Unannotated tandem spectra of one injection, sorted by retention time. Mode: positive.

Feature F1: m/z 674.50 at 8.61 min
top [over 50%]:
635.3856	652.4111	653.4158	657.3684
high [15 to 50%]:
133.0853	177.1117	636.3917	654.4182	658.3719	669.3087
mid [4 to 15%]:
89.0587	175.0990	221.1377	265.1645	309.1919	353.2177	489.2281	637.3915	650.3921	655.2859	655.4192	655.7792	659.3762	666.2731	670.3137	671.3147
low [up to 4%]:
134.0890	289.1493	397.2420	418.1935	591.3543	650.7402	651.3936	660.3975

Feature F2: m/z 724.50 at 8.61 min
top [over 50%]:
713.3372
high [15 to 50%]:
714.3428	715.3403
mid [4 to 15%]:
706.3940	716.3320
low [up to 4%]:
710.4357	715.1061	719.4133	720.4176	721.4238

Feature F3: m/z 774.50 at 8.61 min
top [over 50%]:
757.3681	758.3752	761.4735	761.8103	762.1478	766.8093	767.1449	767.4761
high [15 to 50%]:
738.9701	739.4701	750.4515	751.4474	752.4602	752.7964	752.9753	753.4641	754.4365	755.4532	759.3614	759.9689	760.4769	760.8065	760.9715	762.4677	763.4373	764.4559	765.4653	766.1386	766.4645	767.8130	768.4583	768.9485	769.4592	771.4708	771.8160	772.4726

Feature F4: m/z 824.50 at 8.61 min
top [over 50%]:
801.3903	803.8274	804.1626	804.4939	808.4982
high [15 to 50%]:
794.4963	794.9957	798.4940	798.8299	799.1606	799.4854	802.3893	803.1560	803.3997	803.4913	804.8220	805.1610	805.4830	806.4752	807.4808	807.9876	808.8253	808.9935	809.4914	810.4805	811.1624	811.4843	812.4753	814.4847	815.4957	816.4823	817.4808	818.4690	819.4660	821.4984	822.4841

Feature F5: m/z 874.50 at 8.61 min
top [over 50%]:
864.4135	865.4139
high [15 to 50%]:
841.1824	843.5255	850.5209	851.5161	853.5045	854.1683	854.5033	855.5135	856.5112	861.5139	862.5015	863.0303	863.4419	863.5212	864.0246	864.5305	865.0319	866.4261	868.5032	869.5214	870.5154	872.0295	872.5400	872.8810	874.5036
mid [4 to 15%]:
673.3470	841.5326	843.0294	849.5115	850.0313	855.0198	865.5201	872.2043

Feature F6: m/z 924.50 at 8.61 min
top [over 50%]:
904.5390	905.5351	907.4491	908.4575	909.5331	914.5533	915.2307	915.5575	919.5498	920.0651	920.4636	921.4392	922.4202
high [15 to 50%]:
900.5255	901.5311	902.3540	902.5200	903.3730	903.5169	906.0596	906.2151	906.5542	908.8849	909.2244	909.8943	910.5441	911.5297	912.5448	913.5342	914.8974	915.8898	916.5289	918.5505	920.5504	921.5560	922.5558

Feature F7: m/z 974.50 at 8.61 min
top [over 50%]:
951.4874	952.4775
high [15 to 50%]:
953.5046	957.5536	958.5527	959.5662	960.5578
mid [4 to 15%]:
938.5721	939.5624	946.5781	950.5724	951.9248	952.2426	952.6004	954.5663	955.0959	955.5538	958.0491	959.9053	960.1081	961.5855	962.4652	963.4796	963.9070	964.5595	965.2421	965.5499	965.9197	966.3613	971.5613	972.0603	972.5516

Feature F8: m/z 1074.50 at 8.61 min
top [over 50%]:
1051.4829
high [15 to 50%]:
1050.4807	1052.4884	1054.6448	1055.6311	1058.4094	1059.4053	1070.5991
mid [4 to 15%]:
1038.6378	1039.1359	1039.6323	1040.1250	1053.1099	1053.4978	1053.6302	1054.4963	1056.6249	1059.6246	1060.4032	1060.5985	1061.1324	1061.4076	1061.6232	1062.1255	1062.6079	1063.6172	1066.6239	1067.6257	1068.6071	1069.1090	1069.6067	1070.0912	1071.1470	1071.6534	1072.4557	1072.6438

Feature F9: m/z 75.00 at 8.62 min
top [over 50%]:
59.0517
high [15 to 50%]:
53.0033	69.0445
mid [4 to 15%]:
53.0397	55.0513	58.0267	60.0435	60.0821	61.0388	67.0549	70.0640	72.0454	72.0809
low [up to 4%]:
57.0331	58.0654

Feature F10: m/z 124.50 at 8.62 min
top [over 50%]:
58.0655	118.0866
high [15 to 50%]:
59.0490	59.0707	65.0385	73.0644	121.0255
mid [4 to 15%]:
55.0536	57.8920	61.0282	70.0659	71.0514	72.0796	77.0376	78.0350	79.0534	81.0681	84.0446	84.0785	84.9602	85.0682	86.0577	91.0540	93.0304	93.0499	95.0469	100.0737	106.0617	108.0806	109.0086	109.0626	114.0673	114.0934	117.0733	119.0866	122.0944

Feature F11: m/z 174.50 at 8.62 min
top [over 50%]:
134.0612	135.0442	149.0244	157.0963	162.1129	163.0423
high [15 to 50%]:
55.0535	67.0531	70.0641	77.0387	91.0531	103.0366	105.0678	107.0493	115.0535	117.0605	120.0819	127.0716	128.0648	129.0679	130.0311	133.0648	136.0172	142.0791	145.0761	149.1230	150.0278	151.0411	151.1146	153.0863	155.1038	156.0856	159.1120	162.0552	170.0971	172.1126

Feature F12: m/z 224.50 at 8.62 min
top [over 50%]:
120.0804	149.0224	205.1589
high [15 to 50%]:
69.0682	91.0526	93.0686	104.9981	119.0823	121.0882	129.0680	145.1013	159.0642	161.0624	165.0557	166.0844	167.0839	177.0594	201.1589	207.1756	217.1099	219.1770	220.1844	222.1148
mid [4 to 15%]:
77.0375	103.0530	115.0500	117.0710	127.1113	151.0390	162.0941	177.1272	198.1291	203.0527	206.1676	209.1552	215.1343

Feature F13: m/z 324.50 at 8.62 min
top [over 50%]:
89.0587	133.0852	318.1968
high [15 to 50%]:
73.0278	177.1123	221.1378	318.6951
mid [4 to 15%]:
80.0539	87.0432	90.0621	102.0660	124.0792	131.0693	134.0899	146.0922	155.0990	175.0968	178.1122	195.1246	199.1234	219.1181	243.1501	264.9349	265.1657	283.1732	288.1248	296.1817	296.6891	301.1406	309.1837	315.1465	317.1835	319.1242	319.1973

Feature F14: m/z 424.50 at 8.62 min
top [over 50%]:
89.0606	133.0844	413.2376	415.2492
high [15 to 50%]:
87.0446	131.0682	175.0988	177.1102	185.1210	195.1221	199.0914	221.0838	235.1119	239.1515	261.1422	295.0982	353.1942	365.1604	371.1117	371.2164	380.2184	395.2377	399.2496	401.2045	402.2040	405.1566	405.7571	407.1631	407.2227	409.1847	411.2179	416.2578	419.1384	419.1994	421.1663	421.2294

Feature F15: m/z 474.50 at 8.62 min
top [over 50%]:
89.0600	133.0862	341.0183	445.1201	457.2625	459.2808	465.7775
high [15 to 50%]:
147.0657	151.0946	155.0690	177.1125	195.1225	207.0319	221.0848	243.1261	287.1473	327.2018	342.0222	369.1168	429.0898	435.2522	443.7642	446.1195	447.1202	452.2872	453.2079	455.2431	457.7646	458.2698	459.1762	460.2884	461.2947	464.2586	465.2533	466.2782	468.2954

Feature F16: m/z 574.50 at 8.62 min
top [over 50%]:
564.3568
high [15 to 50%]:
133.0842	547.3297	548.3273	560.3257	562.3517	563.3514	565.3540	569.3168	572.3602	572.8672
mid [4 to 15%]:
89.0576	177.1082	543.3015	544.2994	549.3367	550.3443	555.2573	556.3428	558.3523	561.3290	562.6821	562.8372	563.8486	565.2625	566.3562	566.6783	567.0235	567.2206	567.3549	570.3376	571.3545

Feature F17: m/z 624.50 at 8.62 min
top [over 50%]:
591.3574	608.3820
high [15 to 50%]:
133.0845	592.3602	609.3876	610.3855	613.3396
mid [4 to 15%]:
89.0586	177.1105	221.1371	355.0673	587.3252	593.3613	604.3557	605.3497	606.3601	610.1811	611.1823	612.1795	614.3422	622.3569
low [up to 4%]:
175.0960	265.1636	309.1858	353.2169	588.3304	611.3877	613.7093

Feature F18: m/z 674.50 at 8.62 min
top [over 50%]:
635.3824	652.4070	653.4119
high [15 to 50%]:
133.0845	177.1109	636.3879	654.4180	657.3675	658.3726	669.3087
mid [4 to 15%]:
89.0582	175.0992	221.1379	265.1627	309.1890	489.2295	637.3891	650.3876	655.2789	655.4133	655.7744	659.3721	666.2689	670.3094	671.3119
low [up to 4%]:
591.3491	666.3903

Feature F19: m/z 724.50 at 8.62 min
top [over 50%]:
713.3387
high [15 to 50%]:
714.3420	715.3387
mid [4 to 15%]:
716.3387	719.4097	720.4176
low [up to 4%]:
705.4236	706.3945	710.4403	721.4178	722.4290

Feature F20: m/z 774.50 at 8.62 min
top [over 50%]:
757.3631
high [15 to 50%]:
752.4561	753.4601	758.3663	759.3680	760.4359	761.4691	761.8047	762.1379	762.4694	763.4310	766.4736	766.8049	767.1411	767.4684	767.8093	771.4706
mid [4 to 15%]:
751.4504	751.8054	752.1221	752.7923	752.9658	754.4553	755.4567	760.7965	760.9620	761.1362	764.4475	765.4486	766.1359	768.4490	769.4705	770.4574	771.8042	772.1387	772.4728

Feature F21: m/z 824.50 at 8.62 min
top [over 50%]:
801.3856	803.8289	804.1603	804.4957	808.4921
high [15 to 50%]:
794.4951	795.0011	798.4937	798.8252	799.1597	799.4908	802.3893	802.4792	803.4038	803.4788	804.8258	805.4662	806.4767	807.4862	808.8299	808.9985	809.4890	810.4791	811.1422	811.4850	811.8187	812.4784	813.4838	816.4818	817.4794	818.4671	821.4959

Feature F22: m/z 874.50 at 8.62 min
top [over 50%]:
864.4015	865.4066
high [15 to 50%]:
840.8502	841.1776	841.5137	843.0171	849.5135	850.0225	850.5212	854.5038	855.5145	856.5023	860.4924	861.4908	862.5043	863.0213	863.5065	864.0198	864.5159	865.0209	868.4959	869.4967	872.0161	872.1973	872.5250	872.8696	874.5074
mid [4 to 15%]:
841.8470	843.5176	845.8492	851.5111	853.5042	857.5153	858.5134	866.4163	871.5105

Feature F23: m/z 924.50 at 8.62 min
top [over 50%]:
904.5490	905.5442	906.5514	907.4423	908.4619	910.5307	913.5293	914.5470	914.8907	915.2236	915.5585	919.5572	920.5502	921.4307
high [15 to 50%]:
898.5471	900.5364	902.3695	902.5175	903.5206	905.0422	906.0707	909.4580	909.5533	909.8862	910.2233	911.5444	912.5439	914.2250	915.8989	917.5435	918.5433	919.0582	920.0676	921.5593	922.4426	922.5579

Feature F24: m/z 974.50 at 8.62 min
top [over 50%]:
951.4814	952.4871
high [15 to 50%]:
953.5020	957.5573	958.5544	959.5432	960.5763	961.5754
mid [4 to 15%]:
947.5868	950.5707	951.0579	951.9201	952.2545	954.1083	954.5886	955.5602	956.5369	958.0352	959.0500	960.1044	961.1000	962.0931	962.4487	962.5827	962.9175	963.5735	965.4869	965.5762	966.0866	966.3380	966.5524	967.5843	968.5922	970.5384	971.0615	971.5505

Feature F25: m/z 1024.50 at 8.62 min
top [over 50%]:
983.6093	1001.6078	1003.5648	1005.5879	1006.0798	1006.6000	1013.0705	1014.0740	1015.4012	1016.1113	1016.6025	1021.5843	1022.5674
high [15 to 50%]:
984.1058	989.6056	994.2635	994.6012	1000.6166	1004.0920	1005.0814	1007.0806	1007.5820	1008.5855	1009.1072	1009.2556	1010.6191	1011.5969	1012.6116	1013.5661	1015.0868	1017.1215	1017.9861	1018.8934	1020.5897	1021.4149	1022.0569

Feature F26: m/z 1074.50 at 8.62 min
top [over 50%]:
1050.4664	1051.4698
high [15 to 50%]:
1052.4764	1053.4745	1054.6091	1055.6414	1058.4047	1059.3893	1060.3988	1069.5969	1070.5972	1072.4512
mid [4 to 15%]:
1034.6594	1039.6281	1051.1239	1052.6196	1053.1045	1053.6154	1054.4924	1056.0674	1056.6215	1057.3345	1057.5757	1060.6014	1061.1111	1061.4019	1061.6066	1062.1016	1063.6377	1064.5989	1067.4910	1067.6257	1068.6212	1069.1132	1071.5978	1072.6355

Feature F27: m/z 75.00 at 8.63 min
top [over 50%]:
59.0497
high [15 to 50%]:
69.0441	70.0638
mid [4 to 15%]:
53.0007	53.0378	55.0538	61.0396	65.0390	72.0799	73.0627
low [up to 4%]:
60.0781

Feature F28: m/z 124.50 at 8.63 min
top [over 50%]:
58.0641	118.0850
high [15 to 50%]:
59.0487	59.0721	65.0380	72.0793	73.0623	79.0532
mid [4 to 15%]:
53.0376	55.0529	56.0489	66.0437	69.0696	70.0657	71.0558	77.0361	81.0330	81.0697	82.0705	83.0824	89.0564	91.0536	93.0585	100.0752	103.0548	108.0792	109.0757	114.0665	114.0893	116.0645	116.9087	119.0821	120.0788	121.0268	121.0778	122.0970

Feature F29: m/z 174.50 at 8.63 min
top [over 50%]:
149.0239	151.0394	157.0921	162.0563	162.1139
high [15 to 50%]:
55.0531	59.0490	65.0377	67.0535	69.0686	70.0659	73.0639	77.0368	79.0532	84.9576	88.0184	91.0542	103.0477	105.0678	115.0553	120.0812	121.0272	130.0837	131.0469	133.0754	134.0617	135.0453	135.0775	135.1070	151.1123	152.0694	155.1077	163.0373	163.1206	170.0948	171.1095

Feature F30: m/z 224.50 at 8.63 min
top [over 50%]:
120.0813	149.0251	205.1594
high [15 to 50%]:
69.0717	77.0394	115.0552	121.0663	129.0681	155.0762	159.0647	162.0875	165.0568	177.1273	189.1303	207.1736	217.1037	219.1822	220.1844
mid [4 to 15%]:
57.0700	93.0716	109.1000	133.0968	135.1185	145.1002	147.0861	149.0949	150.0246	158.0285	161.0619	161.0957	163.0408	166.0895	173.0805	178.1230	199.1689	208.1323

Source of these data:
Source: Homo sapiens
MS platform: TripleTOF 5600+
This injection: method: SWATH positive mode; clinical group: NASH with hepatocellular carcinoma; material: serum
Dataset: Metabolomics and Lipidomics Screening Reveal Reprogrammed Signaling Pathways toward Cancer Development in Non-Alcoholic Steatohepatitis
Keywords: NASH, HCC, Cancer, Metabolomics
Accession: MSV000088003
